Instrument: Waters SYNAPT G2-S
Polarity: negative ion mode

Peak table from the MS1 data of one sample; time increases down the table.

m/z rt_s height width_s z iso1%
243.125 379 4.7e2 5 - -
474.131 380 1.7e3 4 - -
452.149 380 1.5e3 4 - -
434.139 380 1.4e3 4 - -
473.128 380 9.6e2 5 - -
209.039 380 9.6e2 4 - -
515.677 382 5.8e2 8 - -
277.156 382 5.4e2 6 - -
899.505 383 2.9e3 4 - -
712.229 383 2.8e3 9 - -
780.215 383 1.7e3 9 1 38
848.204 383 1.2e3 9 1 33
734.212 383 1.1e3 10 1 44
515.215 383 1.1e3 5 - -
922.208 383 1.1e3 11 1 49
515.412 383 9.0e2 10 - -
627.299 383 8.8e2 9 - -
708.218 383 8.7e2 6 - -
636.190 383 6.4e2 6 - -
644.310 383 6.2e2 6 - -
694.282 383 4.3e2 12 - -
604.255 383 4.3e2 8 - -
536.266 384 3.5e3 8 1 28
585.274 384 3.2e3 9 1 21
854.219 384 2.8e3 6 1 35
666.225 384 1.7e3 6 1 31
578.240 384 1.6e3 5 - -
531.282 384 1.3e3 11 - -
306.135 384 9.1e2 5 - -
640.228 384 8.6e2 12 - -
646.236 384 6.6e2 9 - -
568.203 384 6.3e2 7 - -
1047.526 384 6.0e2 5 - -
672.242 384 5.5e2 9 - -
661.280 384 4.9e2 8 - -
353.135 385 3.4e3 6 1 16
634.319 385 7.5e2 6 - -
682.196 385 7.3e2 6 - -
515.464 385 6.4e2 10 - -
1135.516 385 6.3e2 5 1 55
516.059 386 3.5e3 8 - -
1067.531 386 3.4e3 5 1 81
514.730 386 3.0e3 5 - -
516.227 386 3.0e3 6 - -
515.517 386 2.8e3 5 - -
1113.527 386 2.2e3 6 1 53
515.132 386 1.9e3 6 2 39
514.891 386 1.7e3 6 - -
514.823 386 1.5e3 6 - -
614.208 386 1.3e3 9 1 37
542.279 386 1.0e3 7 - -
515.840 386 1.0e3 6 - -
634.238 386 5.2e2 9 - -
626.297 387 2.3e3 9 - -
574.240 387 1.9e3 9 - -
514.980 387 1.8e3 6 1 44
599.263 387 1.0e3 9 1 55
713.232 387 9.4e2 9 - -
514.637 387 6.8e2 10 2 78
337.125 387 6.0e2 6 - -
1182.520 387 5.8e2 5 - -
1109.514 387 4.5e2 4 - -
500.269 388 2.4e3 4 - -
802.199 388 8.0e2 12 - -
226.109 389 1.3e3 4 - -
771.331 390 2.0e3 4 - -
419.229 390 1.2e3 4 - -
163.033 390 1.2e3 5 - -
732.197 390 1.1e3 8 1 37
602.238 390 5.9e2 7 - -
570.227 391 3.0e3 5 1 31
596.223 391 2.8e3 5 1 24
530.279 391 2.5e3 5 1 36
852.204 391 2.5e3 5 1 38
1183.500 391 2.4e3 4 1 74
642.227 391 1.9e3 10 - -
534.250 391 1.6e3 6 1 43
710.213 391 1.6e3 10 1 41
513.197 391 1.6e3 5 - -
664.209 391 1.5e3 6 1 35
513.305 391 1.4e3 6 - -
513.332 391 1.3e3 3 - -
624.281 391 1.3e3 10 - -
445.207 391 1.2e3 4 - -
920.194 391 1.2e3 4 - -
550.217 391 1.2e3 5 - -
846.188 391 9.5e2 5 1 31
1026.542 391 9.5e2 5 - -
513.225 391 9.1e2 7 - -
778.200 391 8.8e2 9 1 57
513.318 391 8.5e2 13 - -
800.185 391 8.1e2 8 - -
706.201 391 7.2e2 4 - -
597.243 391 7.1e2 6 - -
513.441 391 5.5e2 3 - -
670.225 391 5.5e2 9 - -
774.188 391 5.4e2 8 - -
612.193 391 5.1e2 9 - -
868.176 391 4.3e2 8 - -
513.077 391 4.1e2 8 - -
496.274 392 2.5e3 5 - -
404.103 392 1.3e3 7 - -
566.187 392 9.6e2 4 - -
513.462 392 7.8e2 5 - -
513.215 392 7.2e2 5 - -
325.076 392 6.9e2 9 - -
513.423 392 6.9e2 8 - -
638.215 392 6.9e2 5 - -
988.181 392 5.7e2 8 - -
914.174 392 5.0e2 7 - -
511.259 392 4.7e2 8 - -
640.214 392 4.7e2 7 - -
339.138 392 4.1e2 5 - -
738.214 392 4.0e2 7 - -
676.336 394 1.4e3 3 1 13
193.090 394 5.0e2 6 - -
207.993 394 5.0e2 6 - -
542.244 395 1.3e3 5 - -
1084.496 395 1.2e3 5 - -
501.291 395 1.0e3 4 - -
634.266 395 8.5e2 6 - -
536.265 395 7.4e2 6 - -
1106.474 395 6.0e2 4 - -
475.158 395 4.9e2 6 - -
423.275 395 4.1e2 6 - -
513.235 396 1.0e3 13 - -
387.202 396 1.0e3 5 - -
420.124 396 9.0e2 5 - -
680.179 396 6.9e2 9 1 28
643.229 396 6.4e2 8 - -
513.138 396 5.4e2 8 - -
207.994 397 5.3e2 21 - -
269.140 397 4.4e2 5 - -
313.120 398 1.7e3 6 - -
314.068 398 9.1e2 7 - -
439.188 398 8.5e2 9 1 44
128.018 398 5.1e2 7 - -
248.961 399 3.9e3 17 1 9
316.948 399 2.7e3 17 - -
242.944 399 1.9e3 21 - -
154.947 399 7.4e2 15 - -
224.939 399 5.2e2 16 - -
209.119 399 4.0e2 10 - -
130.966 400 1.9e3 22 - -
631.313 400 1.3e3 3 - -
336.109 400 9.7e2 4 - -
520.909 400 6.5e2 16 - -
588.897 400 5.2e2 16 - -
743.544 400 5.0e2 13 - -
295.119 400 4.3e2 19 - -
260.092 401 2.0e3 4 - -
452.922 401 1.0e3 17 - -
146.961 401 9.9e2 17 - -
163.034 402 2.2e3 13 1 9
383.164 402 1.4e3 8 1 22
301.119 402 9.6e2 4 - -
211.134 402 5.2e2 5 - -
494.257 403 2.3e3 5 - -
435.199 403 2.2e3 4 - -
171.103 403 1.5e3 10 1 18
384.935 403 1.4e3 18 - -
509.150 403 1.1e3 4 - -
632.245 403 7.7e2 4 - -
562.245 403 7.5e2 9 - -
446.906 403 5.9e2 16 - -
700.233 403 5.6e2 4 - -
546.282 403 4.7e2 18 - -
213.114 403 4.1e2 4 - -
207.103 403 4.1e2 7 - -
134.061 404 1.5e3 4 - -
273.063 404 9.5e2 16 - -
239.090 404 8.3e2 11 - -
435.060 404 8.0e2 4 - -
464.163 404 6.6e2 6 - -
232.924 404 4.8e2 16 - -
187.089 404 4.5e2 6 - -
835.533 404 4.5e2 13 - -
828.572 404 4.4e2 15 - -
157.012 404 4.1e2 9 - -
802.559 406 2.0e3 19 1 46
180.973 406 1.9e3 17 - -
570.311 406 1.6e3 4 1 31
547.294 406 1.3e3 6 1 28
492.242 406 1.1e3 8 1 36
378.918 406 1.1e3 17 - -
450.882 406 4.9e2 20 - -
561.311 407 1.7e3 5 - -
369.228 407 1.0e3 9 - -
693.308 407 7.1e2 7 1 66
293.103 407 6.8e2 4 - -
545.279 407 5.9e2 18 - -
223.095 407 5.5e2 11 - -
826.557 407 4.0e2 19 1 69
427.191 408 1.3e3 5 - -
251.091 408 9.5e2 7 - -
316.119 409 3.7e3 5 - -
313.119 409 3.0e3 7 - -
587.404 409 2.7e3 5 - -
640.229 409 9.1e2 7 - -
663.419 409 6.7e2 4 - -
788.231 409 5.5e2 6 - -
219.059 409 4.7e2 6 - -
572.242 410 3.4e3 7 - -
598.238 410 3.3e3 5 1 36
494.257 410 2.9e3 4 1 33
644.242 410 2.7e3 6 - -
559.293 410 2.3e3 4 1 34
666.225 410 1.8e3 7 - -
626.297 410 1.6e3 6 - -
574.241 410 1.6e3 7 - -
487.236 410 1.1e3 4 - -
306.134 410 9.3e2 8 - -
273.134 410 8.0e2 4 - -
514.230 410 7.5e2 10 - -
387.238 410 7.0e2 8 - -
1109.512 410 5.7e2 4 - -
294.601 410 4.3e2 6 - -
1067.527 411 2.5e3 4 1 66
568.203 411 9.9e2 5 - -
614.207 411 7.6e2 6 - -
514.892 412 3.1e3 6 - -
201.113 412 1.1e3 4 - -
1181.519 412 7.8e2 4 - -
287.611 412 6.9e2 14 - -
599.261 412 6.5e2 7 - -
854.219 413 2.1e3 4 1 38
585.275 413 2.0e3 7 - -
536.265 413 1.7e3 6 - -
712.229 413 1.5e3 7 1 24
573.246 413 1.1e3 6 - -
922.207 413 1.1e3 8 - -
780.216 413 8.7e2 7 - -
848.199 413 8.3e2 6 - -
734.214 413 6.3e2 6 - -
252.088 414 2.0e3 4 - -
411.238 414 6.8e2 10 - -
802.204 414 4.5e2 7 - -
423.275 415 1.6e3 4 - -
475.161 415 1.5e3 4 - -
524.128 415 1.3e3 4 - -
494.220 415 1.2e3 6 - -
587.403 415 9.1e2 4 - -
308.125 415 7.0e2 7 - -
409.222 415 4.8e2 8 - -
562.206 415 4.2e2 7 - -
485.220 417 2.4e3 5 1 19
472.236 417 2.1e3 6 1 42
310.931 417 8.6e2 48 - -
507.203 417 6.7e2 4 - -
150.915 417 4.9e2 45 - -
450.882 417 4.7e2 39 - -
224.938 417 4.6e2 39 - -
557.308 417 4.5e2 4 - -
588.897 417 4.2e2 6 - -
471.217 418 2.9e3 8 1 40
632.247 418 1.5e3 4 - -
700.235 418 1.1e3 4 - -
578.236 418 9.7e2 5 - -
462.145 418 8.6e2 7 - -
194.906 418 6.2e2 47 - -
768.223 418 6.1e2 7 - -
397.061 419 2.2e3 5 - -
209.086 419 1.0e3 4 - -
702.247 419 5.3e2 6 - -
317.107 419 4.6e2 7 - -
304.913 419 4.6e2 16 - -
385.223 419 4.4e2 14 - -
508.232 419 4.2e2 6 - -
634.263 419 4.2e2 11 - -
309.082 420 1.5e3 6 - -
547.294 420 1.1e3 6 - -
349.128 420 5.7e2 4 - -
641.177 421 3.1e3 4 - -
427.187 421 2.8e3 4 - -
453.181 421 2.7e3 4 1 16
329.173 421 2.6e3 4 - -
351.218 421 2.3e3 3 - -
307.191 421 2.2e3 3 - -
355.189 421 2.0e3 4 - -
325.203 421 1.7e3 4 - -
521.167 421 1.6e3 4 - -
709.165 421 1.6e3 4 - -
329.115 421 1.5e3 8 - -
207.103 421 1.2e3 5 - -
481.241 421 1.2e3 4 - -
391.210 421 1.2e3 4 - -
595.172 421 7.5e2 4 - -
146.961 421 7.3e2 46 - -
163.112 421 4.8e2 7 - -
183.103 421 4.1e2 18 - -
517.316 422 2.7e3 4 1 32
583.312 422 2.5e3 4 1 38
554.315 422 2.3e3 3 1 21
551.254 422 1.0e3 3 - -
314.068 422 7.3e2 11 - -
677.354 422 7.1e2 5 - -
301.118 422 4.9e2 4 - -
423.275 423 1.5e3 5 - -
341.071 423 1.2e3 5 - -
297.121 423 9.0e2 6 - -
253.099 423 8.0e2 4 - -
162.026 423 5.9e2 9 - -
559.295 423 5.5e2 6 - -
501.226 423 5.2e2 4 - -
419.063 423 4.6e2 5 - -
443.054 423 4.6e2 4 - -
375.067 423 4.5e2 6 - -
309.101 423 4.0e2 17 - -
239.090 424 2.3e3 4 - -
171.103 424 2.1e3 4 - -
577.205 424 1.6e3 4 - -
529.283 424 1.5e3 6 1 30
645.194 424 1.1e3 3 - -
203.065 424 5.4e2 5 - -
242.944 425 1.6e3 48 - -
731.385 425 1.4e3 3 - -
629.298 425 1.0e3 4 1 39
259.018 425 4.5e2 7 - -
335.101 426 2.3e3 7 1 18
269.129 426 1.9e3 6 - -
271.061 426 1.4e3 4 - -
472.238 426 1.2e3 5 - -
423.059 426 6.5e2 11 - -
379.151 426 6.1e2 6 - -
413.217 426 5.7e2 10 - -
415.198 427 2.6e3 5 - -
342.063 427 2.6e3 8 1 21
274.075 427 1.8e3 6 - -
313.119 427 1.5e3 7 1 28
556.330 427 1.4e3 5 1 31
437.179 427 1.2e3 6 - -
230.086 427 7.8e2 5 - -
388.107 427 7.7e2 6 - -
184.045 427 6.1e2 6 - -
435.199 427 4.1e2 29 - -
881.608 429 7.2e2 8 - -
300.127 429 6.3e2 6 - -
810.526 429 4.6e2 32 - -
248.960 430 3.5e3 58 - -
677.352 430 1.6e3 4 - -
475.161 430 1.5e3 8 1 29
885.554 430 8.5e2 5 - -
543.148 430 7.0e2 12 - -
308.099 430 4.8e2 80 - -
570.311 430 4.2e2 8 - -
289.110 431 1.3e3 7 - -
407.280 431 8.8e2 7 - -
221.119 431 5.1e2 30 - -
304.914 431 4.8e2 29 - -
540.301 431 4.2e2 5 - -
532.289 432 3.3e3 4 1 23
316.948 432 2.3e3 51 - -
614.207 432 2.3e3 9 1 33
569.333 432 2.1e3 4 - -
384.935 432 1.4e3 42 - -
583.256 432 1.3e3 7 - -
527.268 432 7.2e2 7 - -
682.194 432 5.6e2 7 - -
446.905 432 4.5e2 41 - -
437.216 433 3.5e3 5 1 21
180.973 433 1.5e3 57 - -
277.109 433 1.4e3 7 - -
452.183 433 1.0e3 8 - -
501.323 433 1.0e3 8 1 27
378.918 433 1.0e3 41 - -
452.923 433 8.9e2 33 - -
505.203 433 8.9e2 5 - -
598.171 433 7.5e2 3 - -
520.909 433 6.9e2 34 - -
387.239 433 5.8e2 7 - -
232.925 433 4.4e2 80 - -
587.403 434 1.2e3 6 - -
585.271 434 1.1e3 4 - -
307.119 434 7.2e2 10 - -
526.293 434 5.6e2 13 - -
454.227 434 5.6e2 12 - -
389.135 434 4.9e2 5 - -
371.242 434 4.6e2 17 - -
649.326 435 6.4e2 7 - -
147.057 435 5.9e2 6 - -
267.113 435 4.7e2 11 - -
623.380 435 4.4e2 4 - -
224.940 435 4.3e2 11 - -
634.264 436 4.0e3 5 1 31
702.250 436 2.7e3 5 1 32
770.238 436 1.6e3 5 - -
421.080 436 9.0e2 5 - -
545.279 436 7.1e2 7 - -
838.225 436 6.5e2 4 - -
289.618 436 5.9e2 10 - -
582.243 436 4.9e2 4 - -
499.261 436 4.9e2 8 - -
288.619 437 3.2e3 10 2 35
462.285 437 1.3e3 6 - -
375.184 437 9.3e2 4 - -
433.221 437 7.9e2 6 - -
476.210 437 6.5e2 7 - -
530.274 437 4.2e2 5 - -
636.251 437 4.0e2 8 - -
459.165 438 2.4e3 5 - -
